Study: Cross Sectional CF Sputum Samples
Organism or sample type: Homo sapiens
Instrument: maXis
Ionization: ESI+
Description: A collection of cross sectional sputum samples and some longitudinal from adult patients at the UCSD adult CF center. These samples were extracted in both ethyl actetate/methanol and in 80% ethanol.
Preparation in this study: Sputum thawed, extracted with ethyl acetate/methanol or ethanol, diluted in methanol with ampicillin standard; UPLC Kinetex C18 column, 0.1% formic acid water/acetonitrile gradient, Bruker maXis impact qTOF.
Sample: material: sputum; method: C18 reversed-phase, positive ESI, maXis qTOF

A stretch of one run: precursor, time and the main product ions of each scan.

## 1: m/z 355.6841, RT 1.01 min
MZ: 65.048,116.037,129.072,147.050,157.071,158.079,186.099,244.111,245.116,350.173
Rel. Int.: 17,15,39,41,24,28,19,100,31,15

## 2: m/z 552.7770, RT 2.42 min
MZ: 127.056,155.056,157.063,244.110,252.118,341.173,475.739,476.232,476.736,477.246
Rel. Int.: 79,100,20,16,45,21,52,35,16,21

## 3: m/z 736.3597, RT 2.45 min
MZ: 246.122,373.207,473.723,490.285,496.246,601.239,607.813,663.334,727.854,736.361
Rel. Int.: 19,19,19,21,27,19,20,19,20,100

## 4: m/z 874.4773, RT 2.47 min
MZ: 155.055,283.160,349.171,380.217,477.275,478.283,623.341,631.355,720.402,874.478
Rel. Int.: 7,5,6,7,13,5,9,9,7,100

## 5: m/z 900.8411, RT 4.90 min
MZ: 229.136,230.139,342.222,370.038,393.208,428.250,623.313,640.364,868.513,869.510
Rel. Int.: 100,30,16,13,12,16,12,13,13,12

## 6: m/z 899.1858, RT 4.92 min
MZ: 171.096,174.063,229.136,230.136,342.223,429.253,585.310,640.373,642.369,698.414
Rel. Int.: 18,17,100,20,18,21,18,27,18,25

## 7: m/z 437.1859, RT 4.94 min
MZ: 110.040,119.053,135.057,155.064,220.085,298.267,308.209,337.089,339.171,437.186
Rel. Int.: 14,13,13,13,14,16,13,16,14,100

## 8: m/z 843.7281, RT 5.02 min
MZ: 141.042,171.085,173.101,378.251,415.205,431.210,453.181,490.280,491.284,561.749
Rel. Int.: 18,18,18,17,20,22,18,100,60,20

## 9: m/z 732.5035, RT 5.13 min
MZ: 184.050,282.260,300.278,316.309,317.314,318.288,319.289,339.278,437.186,439.190
Rel. Int.: 42,8,14,66,22,100,27,6,13,7

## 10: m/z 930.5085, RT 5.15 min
MZ: 457.226,458.230,516.300,517.304,518.305
Rel. Int.: 15,8,100,26,6

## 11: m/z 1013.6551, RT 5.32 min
MZ: 184.052,494.320,495.319,520.333,521.338,542.320,543.319,566.315,623.435,1013.659
Rel. Int.: 67,100,21,86,16,40,20,14,15,24

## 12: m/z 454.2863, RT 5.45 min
MZ: 76.955,97.067,121.068,123.084,257.230,282.264,313.262,314.264,315.267,343.093
Rel. Int.: 11,12,11,11,13,20,100,18,12,11

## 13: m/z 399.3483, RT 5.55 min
MZ: 84.990,97.062,107.017,109.067,121.072,184.068,201.976,296.282,297.283,298.341
Rel. Int.: 8,9,9,10,9,10,8,100,23,9

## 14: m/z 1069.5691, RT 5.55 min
MZ: 104.072,184.050,496.333,497.335,518.313,519.317,546.277,546.349,547.352,570.346
Rel. Int.: 14,27,100,31,45,14,35,55,24,14

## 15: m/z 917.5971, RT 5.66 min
MZ: 339.277,340.281,438.289,462.288,463.296,480.301,481.306,482.358,483.351,544.336
Rel. Int.: 47,11,39,26,6,100,29,9,7,10

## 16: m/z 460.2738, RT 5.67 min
MZ: 93.032,109.061,119.053,120.934,154.915,169.050,176.971,337.255,417.227,458.380
Rel. Int.: 19,20,18,16,17,17,56,22,100,18

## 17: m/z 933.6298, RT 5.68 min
MZ: 104.077,163.977,184.047,188.088,485.260,496.332,497.338,522.352,523.351,544.331
Rel. Int.: 11,12,10,11,12,100,36,29,21,40

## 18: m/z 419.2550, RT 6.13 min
MZ: 81.035,95.049,97.031,98.950,148.094,154.985,277.087,283.247,339.211,378.193
Rel. Int.: 35,41,45,54,32,100,32,43,35,32

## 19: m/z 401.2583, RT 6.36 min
MZ: 105.037,112.018,118.020,120.900,232.114,311.182,311.280,312.285,399.300,401.254
Rel. Int.: 20,18,17,20,20,19,100,69,29,37

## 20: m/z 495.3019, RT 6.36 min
MZ: 98.948,103.057,104.072,154.986,181.135,184.051,270.259,270.301,320.318,487.789
Rel. Int.: 45,33,60,61,36,100,37,37,43,39

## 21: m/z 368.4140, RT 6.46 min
MZ: 109.065,147.089,149.086,161.111,176.836,208.916,216.896,311.283,324.313,368.414
Rel. Int.: 12,9,9,8,8,8,9,8,17,100

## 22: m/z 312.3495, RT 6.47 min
MZ: 91.019,104.998,107.048,124.053,145.064,150.990,187.121,206.177,213.092,312.352
Rel. Int.: 11,28,11,10,11,10,14,10,11,100

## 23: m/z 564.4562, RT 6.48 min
MZ: 99.047,104.072,105.035,184.054,209.060,270.264,271.264,297.157,298.298,564.457
Rel. Int.: 14,38,15,18,19,100,48,16,31,88

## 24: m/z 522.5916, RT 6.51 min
MZ: 133.043,139.984,184.050,220.155,229.838,270.300,339.277,520.402,520.585,522.591
Rel. Int.: 5,6,24,8,6,6,6,6,11,100

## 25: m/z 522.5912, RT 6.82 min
MZ: 85.064,184.051,270.301,271.298,348.348,349.352,506.518,519.252,520.584,522.592
Rel. Int.: 4,5,9,3,6,5,3,3,5,100

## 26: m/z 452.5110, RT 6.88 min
MZ: 102.074,105.035,187.014,204.167,228.252,242.260,256.244,284.284,355.176,452.506
Rel. Int.: 13,18,50,14,13,15,18,13,13,100

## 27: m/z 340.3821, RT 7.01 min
MZ: 96.048,105.015,212.071,251.875,255.088,272.171,296.137,324.319,338.324,340.383
Rel. Int.: 6,5,6,6,6,6,9,6,7,100

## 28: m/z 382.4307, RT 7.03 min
MZ: 88.040,94.045,109.069,123.087,124.080,149.066,158.162,182.131,270.269,382.430
Rel. Int.: 5,5,8,7,5,6,6,7,5,100

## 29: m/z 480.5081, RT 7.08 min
MZ: 179.048,224.215,228.220,241.197,256.246,270.266,284.279,341.342,478.526,480.508
Rel. Int.: 6,5,13,6,12,11,8,5,5,100

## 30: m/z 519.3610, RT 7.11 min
MZ: 88.037,150.107,266.267,270.301,271.303,274.969,407.235,408.241,516.554,519.361
Rel. Int.: 11,11,15,24,11,11,31,13,12,100

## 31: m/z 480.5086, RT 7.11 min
MZ: 74.018,116.073,228.214,242.266,256.249,270.263,296.083,464.509,478.529,480.508
Rel. Int.: 9,10,12,8,10,11,8,12,14,100

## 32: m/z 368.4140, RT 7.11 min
MZ: 108.058,109.026,133.070,145.042,152.875,176.125,230.227,292.073,324.310,368.413
Rel. Int.: 6,7,6,6,6,6,6,7,11,100

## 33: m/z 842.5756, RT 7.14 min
MZ: 184.050,235.079,279.071,297.083,298.087,309.111,346.147,409.214,782.556,842.577
Rel. Int.: 35,15,69,100,18,15,14,16,14,52

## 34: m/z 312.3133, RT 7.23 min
MZ: 84.041,88.038,149.037,177.103,190.075,210.075,242.269,255.113,256.119,312.312
Rel. Int.: 15,10,10,9,10,10,9,10,11,100

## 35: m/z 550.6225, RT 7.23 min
MZ: 204.116,205.114,234.096,264.255,268.263,270.293,298.348,440.190,534.562,550.622
Rel. Int.: 27,11,10,13,8,13,11,10,10,100

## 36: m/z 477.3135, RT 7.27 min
MZ: 125.030,153.026,171.041,228.211,256.253,291.098,347.162,365.181,475.277,477.311
Rel. Int.: 32,47,35,46,25,20,49,69,19,100

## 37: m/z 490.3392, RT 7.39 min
MZ: 242.269,249.049,250.065,305.117,306.118,361.181,362.185,417.246,418.250,473.309
Rel. Int.: 6,17,4,36,8,100,21,34,19,7

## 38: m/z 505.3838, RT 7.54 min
MZ: 144.053,164.069,188.077,190.907,221.112,266.267,268.287,437.251,462.848,503.523
Rel. Int.: 82,74,75,72,69,70,77,79,74,100

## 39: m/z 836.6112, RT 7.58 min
MZ: 146.954,184.050,185.053,279.069,297.084,364.162,653.545,777.527,834.603,836.614
Rel. Int.: 24,100,27,41,49,27,24,28,23,33

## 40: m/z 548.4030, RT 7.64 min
MZ: 79.014,154.985,198.033,376.383,377.385,394.397,395.393,530.387,531.387,548.399
Rel. Int.: 13,18,17,100,31,34,19,23,13,23

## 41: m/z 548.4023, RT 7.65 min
MZ: 109.065,124.053,208.186,292.285,365.101,376.382,377.387,394.397,474.357,530.385
Rel. Int.: 14,18,15,16,15,100,45,43,18,18

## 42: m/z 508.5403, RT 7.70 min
MZ: 102.054,254.237,256.244,284.321,293.914,439.965,491.254,492.524,493.548,508.539
Rel. Int.: 10,8,14,8,9,8,10,9,8,100

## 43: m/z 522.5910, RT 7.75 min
MZ: 86.059,104.075,125.101,184.050,207.092,270.301,350.372,351.370,520.564,522.593
Rel. Int.: 8,8,8,19,8,17,21,8,10,100

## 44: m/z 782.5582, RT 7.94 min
MZ: 125.076,146.956,184.051,218.895,243.155,337.089,418.753,436.711,599.494,782.565
Rel. Int.: 6,10,100,6,7,8,6,7,9,11

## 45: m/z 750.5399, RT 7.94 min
MZ: 109.067,129.072,143.057,184.049,185.055,189.109,337.135,361.265,511.246,547.289
Rel. Int.: 15,24,16,100,15,16,15,17,15,15

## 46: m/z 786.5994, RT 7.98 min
MZ: 184.051,184.086,185.053,216.080,350.872,410.185,427.898,603.538,605.545,700.415
Rel. Int.: 100,9,14,6,6,6,6,5,7,5

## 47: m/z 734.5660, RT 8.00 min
MZ: 77.095,104.073,110.035,120.051,129.071,171.090,184.050,202.107,469.255,734.573
Rel. Int.: 10,8,9,13,8,9,100,8,8,10
